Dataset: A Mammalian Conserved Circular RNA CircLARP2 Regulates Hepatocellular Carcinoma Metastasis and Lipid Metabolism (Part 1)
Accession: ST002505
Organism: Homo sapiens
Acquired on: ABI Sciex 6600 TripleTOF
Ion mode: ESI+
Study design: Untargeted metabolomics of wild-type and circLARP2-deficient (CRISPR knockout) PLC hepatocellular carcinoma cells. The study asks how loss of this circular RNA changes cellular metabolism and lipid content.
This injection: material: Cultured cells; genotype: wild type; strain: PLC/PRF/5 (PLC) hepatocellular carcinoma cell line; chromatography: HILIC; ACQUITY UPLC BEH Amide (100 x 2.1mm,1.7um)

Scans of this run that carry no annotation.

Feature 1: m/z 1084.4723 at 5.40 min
{[186.993, 33] [269.009, 67] [270.006, 33] [433.005, 33] [514.990, 33] [596.978, 33] [694.963, 33] [837.977, 33] [838.473, 33] [878.949, 67] [879.424, 33] [879.449, 33] [879.478, 33] [919.884, 33] [919.926, 33] [920.029, 67] [920.391, 33] [920.459, 100] [920.510, 67] [920.527, 67] [920.924, 33] [960.936, 33] [961.458, 100] [961.484, 67] [961.528, 33] [1002.439, 100] [1002.465, 67] [1002.501, 67]}

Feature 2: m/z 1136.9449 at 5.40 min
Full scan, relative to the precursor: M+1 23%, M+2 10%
{[433.011, 4] [515.012, 8] [562.951, 4] [644.945, 4] [726.951, 8] [726.970, 4] [808.904, 12] [808.916, 12] [808.944, 33] [890.963, 31] [891.013, 4] [972.930, 69] [972.956, 100] [973.070, 4] [1013.892, 8] [1013.941, 8] [1051.680, 4] [1054.964, 85] [1055.019, 33] [1055.420, 4] [1060.466, 4] [1065.988, 4] [1095.953, 8] [1096.027, 4]}

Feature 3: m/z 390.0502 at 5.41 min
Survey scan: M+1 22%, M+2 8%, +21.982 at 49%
{[167.024, 7] [226.009, 14] [226.049, 100] [248.017, 21]}

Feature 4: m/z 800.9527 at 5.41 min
{[268.977, 25] [269.012, 50] [292.948, 25] [308.913, 25] [308.945, 100] [308.967, 50] [374.934, 25] [374.973, 25] [390.932, 75] [390.952, 75] [390.991, 25] [391.016, 25] [432.994, 25] [456.954, 50] [456.975, 50] [472.910, 75] [472.943, 100] [472.955, 75] [472.989, 50] [495.030, 25] [538.950, 75] [538.979, 50] [554.914, 100] [620.963, 25] [636.948, 75] [636.966, 25] [718.911, 50] [718.964, 50]}

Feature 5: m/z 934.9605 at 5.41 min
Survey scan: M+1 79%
{[268.991, 100] [433.011, 50] [515.003, 100] [538.979, 50] [606.935, 100] [606.962, 100] [606.980, 50] [620.921, 50] [620.977, 100] [681.027, 50] [688.938, 100] [702.939, 50] [702.995, 50] [711.129, 50] [770.922, 50] [770.961, 100] [771.000, 50] [792.957, 50] [852.931, 50] [866.995, 50] [874.962, 50]}

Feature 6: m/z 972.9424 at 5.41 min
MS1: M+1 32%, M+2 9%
{[186.993, 7] [268.991, 7] [316.922, 7] [480.922, 13] [515.016, 7] [562.901, 7] [562.924, 20] [644.942, 41] [726.936, 88] [727.012, 7] [761.000, 7] [767.936, 7] [767.967, 7] [808.924, 100] [809.028, 13] [830.946, 7] [849.930, 13] [882.911, 7] [888.175, 7] [890.845, 7] [890.937, 98] [891.038, 13] [972.930, 26]}

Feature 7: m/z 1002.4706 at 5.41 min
{[186.983, 18] [187.006, 18] [268.986, 54] [269.000, 100] [269.985, 18] [269.999, 18] [292.940, 18] [432.996, 36] [433.011, 18] [515.022, 18] [674.026, 18] [755.942, 18] [756.016, 18] [796.903, 36] [797.479, 54] [808.904, 36] [837.944, 36] [837.985, 36] [838.420, 36] [838.453, 72] [838.493, 54] [879.444, 72] [879.469, 72] [879.494, 36] [879.519, 54] [920.433, 54] [920.532, 36] [961.493, 36]}

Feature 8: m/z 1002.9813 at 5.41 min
{[186.991, 67] [268.993, 100] [269.009, 67] [284.972, 33] [432.973, 33] [432.994, 33] [448.975, 33] [511.024, 33] [514.984, 67] [515.035, 33] [597.009, 33] [779.011, 33] [779.066, 67] [797.983, 33] [798.015, 33] [838.949, 67] [839.014, 100] [878.965, 33] [879.032, 33] [879.440, 33] [879.932, 33] [879.978, 67] [880.011, 33] [890.975, 33] [920.984, 33] [921.018, 33]}

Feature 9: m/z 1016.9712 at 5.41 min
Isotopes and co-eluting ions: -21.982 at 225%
{[268.996, 50] [432.994, 25] [524.971, 25] [530.984, 25] [538.979, 25] [702.950, 50] [702.980, 25] [761.000, 25] [770.929, 50] [770.984, 75] [784.961, 50] [784.980, 50] [785.016, 25] [785.039, 25] [852.923, 75] [852.997, 75] [867.016, 50] [934.968, 100] [934.998, 25] [935.046, 50]}

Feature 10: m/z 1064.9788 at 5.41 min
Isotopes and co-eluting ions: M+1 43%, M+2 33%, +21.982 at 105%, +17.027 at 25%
{[268.996, 8] [433.002, 8] [515.003, 8] [531.006, 8] [572.964, 8] [597.022, 8] [606.931, 8] [654.955, 24] [676.973, 8] [679.000, 8] [736.073, 8] [736.919, 8] [736.954, 24] [737.045, 8] [758.909, 8] [758.951, 8] [818.927, 16] [818.999, 16] [840.933, 32] [841.010, 16] [900.982, 24] [901.007, 24] [922.933, 32] [922.972, 62] [923.032, 16] [982.945, 16] [1004.892, 16] [1004.976, 100]}

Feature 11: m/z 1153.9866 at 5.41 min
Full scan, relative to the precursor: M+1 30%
{[269.000, 63] [351.009, 31] [432.996, 63] [514.987, 63] [515.028, 78] [597.002, 47] [597.036, 31] [679.026, 16] [679.055, 16] [866.950, 16] [866.987, 31] [908.001, 31] [948.959, 63] [948.981, 31] [949.007, 47] [989.931, 16] [989.989, 63] [1030.984, 100] [1031.048, 63] [1033.978, 16] [1071.951, 47] [1071.979, 31] [1072.052, 16] [1082.897, 16] [1112.938, 47] [1112.989, 79] [1113.031, 31] [1113.073, 31]}

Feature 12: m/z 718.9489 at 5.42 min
{[104.983, 12] [128.950, 12] [144.929, 12] [186.993, 12] [187.006, 24] [226.994, 12] [268.996, 24] [292.940, 24] [308.901, 12] [308.930, 100] [374.962, 24] [390.907, 12] [390.941, 24] [390.979, 12] [391.004, 12] [412.037, 24] [413.021, 12] [413.038, 12] [456.963, 24] [456.981, 12] [472.910, 36] [472.962, 24] [495.036, 24] [495.058, 24] [538.947, 12] [554.921, 24] [554.951, 12] [620.952, 12]}
